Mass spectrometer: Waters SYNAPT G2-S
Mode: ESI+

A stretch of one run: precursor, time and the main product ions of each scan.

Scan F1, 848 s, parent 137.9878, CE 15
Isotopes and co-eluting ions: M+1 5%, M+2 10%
LARGE [25-100%]:
105.0724 110.0602

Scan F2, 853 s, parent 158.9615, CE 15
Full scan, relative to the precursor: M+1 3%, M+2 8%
LARGE [25-100%]:
131.0857 138.4738

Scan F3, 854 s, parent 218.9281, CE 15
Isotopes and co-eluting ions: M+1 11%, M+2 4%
LARGE [25-100%]:
118.9207 131.1183 133.9133 138.9655 144.8676 151.9225 159.9568 204.0750
SMALL [0-25%]:
128.0607 168.9221

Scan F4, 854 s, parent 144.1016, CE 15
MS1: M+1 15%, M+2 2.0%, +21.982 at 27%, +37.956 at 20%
LARGE [25-100%]:
144.1016

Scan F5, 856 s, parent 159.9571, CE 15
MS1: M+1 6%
LARGE [25-100%]:
132.8820 133.9813 134.0628

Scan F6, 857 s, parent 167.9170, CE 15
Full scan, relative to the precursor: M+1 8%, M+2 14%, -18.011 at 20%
LARGE [25-100%]:
104.0513 112.9578 126.8757 128.0212 141.0703

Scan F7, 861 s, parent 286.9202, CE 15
LARGE [25-100%]:
134.8923 169.1828 192.8692 209.8739 227.8838 229.8725 229.8791 245.8897
SMALL [0-25%]:
112.8997 128.0012 144.0992 148.9216 150.9138 164.8702 166.9321 189.8630 189.8689 190.8758 192.9137 202.8488 204.8853 211.8629 212.8657 213.0283 230.8769 231.8783 250.8412 263.9078

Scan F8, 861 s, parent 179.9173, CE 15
LARGE [25-100%]:
105.0368 113.9639 142.0822 168.0782 171.8584

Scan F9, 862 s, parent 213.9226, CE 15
LARGE [25-100%]:
100.9315 104.9592 116.9310 130.0320 132.9042 139.9617 144.8681 149.9034 168.0829 185.8536
SMALL [0-25%]:
152.9032

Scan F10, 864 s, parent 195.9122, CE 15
LARGE [25-100%]:
109.8438 128.0607 132.8936 138.0703 138.9525 138.9659 163.9337 164.0177 171.8082 182.9728 183.0677 185.1077 195.9154
SMALL [0-25%]:
103.8996 136.9333 154.8777 180.0184 184.7853

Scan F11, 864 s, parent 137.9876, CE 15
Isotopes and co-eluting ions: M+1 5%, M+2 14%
LARGE [25-100%]:
108.7881 121.0382

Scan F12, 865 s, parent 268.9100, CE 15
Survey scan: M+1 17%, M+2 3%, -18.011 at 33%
LARGE [25-100%]:
116.9146 132.9036 134.8981 141.8738 142.8768 148.8967 148.9227 149.9055 150.9191 164.9870 166.9303 167.9145 169.9169 174.9043 179.9152 181.8808 189.8750 190.8908 192.8712 192.9076 204.8997 210.8806 210.9439 228.8894 230.8850 235.1042 242.9969 263.7911

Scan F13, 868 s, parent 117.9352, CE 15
LARGE [25-100%]:
105.2909

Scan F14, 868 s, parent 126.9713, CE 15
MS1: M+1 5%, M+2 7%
LARGE [25-100%]:
105.5366

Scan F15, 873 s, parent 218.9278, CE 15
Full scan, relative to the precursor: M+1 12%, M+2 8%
LARGE [25-100%]:
109.0114 112.9889 116.9491 118.9181 132.9021 136.9221 136.9342 137.1669 150.9165 151.9202 159.9587 168.9213 173.0941 192.9469
SMALL [0-25%]:
128.0598

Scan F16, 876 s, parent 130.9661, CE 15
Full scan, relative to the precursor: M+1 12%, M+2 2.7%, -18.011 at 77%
LARGE [25-100%]:
102.4168

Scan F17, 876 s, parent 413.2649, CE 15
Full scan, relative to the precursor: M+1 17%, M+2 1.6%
LARGE [25-100%]:
249.8332 249.8372 267.8423 267.8494 329.8065 361.2346
SMALL [0-25%]:
113.9844 128.8955 156.8871 183.1183 204.8308 248.8322 257.8295 263.7937 264.7965 265.8026 301.8064 307.7749 309.9061 332.7920 335.1574 339.8380 340.7623 357.7640 364.7348 382.3351 395.9183 410.5062

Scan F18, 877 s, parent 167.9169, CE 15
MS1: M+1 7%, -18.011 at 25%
LARGE [25-100%]:
152.0603 161.0642

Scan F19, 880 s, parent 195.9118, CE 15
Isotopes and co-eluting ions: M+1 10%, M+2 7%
LARGE [25-100%]:
100.8621 108.0813 118.0306 135.9550 136.8966 144.1635 164.0526 179.9378 180.0786 187.8171
SMALL [0-25%]:
111.0266 124.0181

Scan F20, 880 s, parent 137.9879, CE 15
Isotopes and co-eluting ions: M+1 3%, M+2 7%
LARGE [25-100%]:
107.7618 122.0695

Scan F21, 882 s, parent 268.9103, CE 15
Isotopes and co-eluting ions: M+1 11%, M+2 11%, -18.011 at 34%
LARGE [25-100%]:
112.8982 132.9037 132.9290 146.9240 149.9041 156.8894 166.9320 170.8608 171.9293 182.9364 187.8626 195.9064 195.9258 202.8588 210.8825 212.9428 218.9693 224.8203 228.8564 230.8970 244.7884 266.7910
SMALL [0-25%]:
149.9084

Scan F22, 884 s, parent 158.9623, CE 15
LARGE [25-100%]:
101.9565 113.9659 133.0667 144.0309

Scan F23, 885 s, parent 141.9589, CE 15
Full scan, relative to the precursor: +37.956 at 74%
LARGE [25-100%]:
112.6707

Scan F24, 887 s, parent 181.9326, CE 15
LARGE [25-100%]:
116.9316 130.0744 143.8592 147.9617 153.1507 162.8545 169.9604 170.0880

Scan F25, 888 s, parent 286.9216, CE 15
LARGE [25-100%]:
209.8743 210.8852
SMALL [0-25%]:
114.8892 128.8687 131.9529 139.8625 151.1244 157.9001 163.9102 166.9322 171.0457 190.8742 191.0177 198.9309 206.8749 210.2094 210.8723 211.8608 212.8733 218.1006 219.0676 227.8854 229.8694 229.8752 230.2890 242.8683 246.0359 258.7969

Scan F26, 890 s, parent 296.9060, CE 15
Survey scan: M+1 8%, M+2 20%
LARGE [25-100%]:
158.0006 166.0139 190.8767 200.8435 208.8759 209.8726
SMALL [0-25%]:
132.0006 150.9126 166.9342 171.8604 210.8804 210.9312 211.8874 215.8190 218.0177 220.8809 227.8857 238.8738 255.8822 256.8743 257.0968 273.8963

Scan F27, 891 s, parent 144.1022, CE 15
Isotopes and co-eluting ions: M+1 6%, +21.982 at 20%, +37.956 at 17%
LARGE [25-100%]:
102.0103 110.0178 122.9874 144.0988 144.1028

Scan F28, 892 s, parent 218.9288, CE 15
LARGE [25-100%]:
107.0510 118.9200 132.9053 133.0102 143.0726 149.9311 150.9188 151.9239 154.0694 169.9370 200.9206 201.7870 207.0998

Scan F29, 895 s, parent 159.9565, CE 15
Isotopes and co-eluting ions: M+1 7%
LARGE [25-100%]:
100.9317 103.8524 112.0201 130.8408 136.0717 142.1734 146.1937

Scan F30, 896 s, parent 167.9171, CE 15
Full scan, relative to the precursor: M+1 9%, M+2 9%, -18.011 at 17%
LARGE [25-100%]:
117.1787 129.0674 163.5863

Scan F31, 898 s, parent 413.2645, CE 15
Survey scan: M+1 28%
LARGE [25-100%]:
132.9617 246.8443 265.0608 265.8082 265.8253 267.8501 293.8260 297.8472 309.2466 310.8443 311.8290 311.8407 329.8452 332.7951 337.8480 354.7650 354.8048 413.2689

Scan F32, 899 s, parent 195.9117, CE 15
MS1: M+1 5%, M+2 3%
LARGE [25-100%]:
100.0744 112.0733 118.9184 133.9118 139.8894 184.0315 184.1404 188.1518

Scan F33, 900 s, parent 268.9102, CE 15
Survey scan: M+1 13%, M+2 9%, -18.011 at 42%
LARGE [25-100%]:
127.8870 132.9028 132.9290 133.9034 135.8746 149.9074 150.9175 153.0627 154.0109 163.9924 166.9356 175.9640 195.9891 207.8794 209.0402 212.8737 213.9960
SMALL [0-25%]:
133.0994 133.9126 148.9220 199.8549 248.8947

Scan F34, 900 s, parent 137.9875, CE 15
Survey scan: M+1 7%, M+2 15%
LARGE [25-100%]:
123.0815
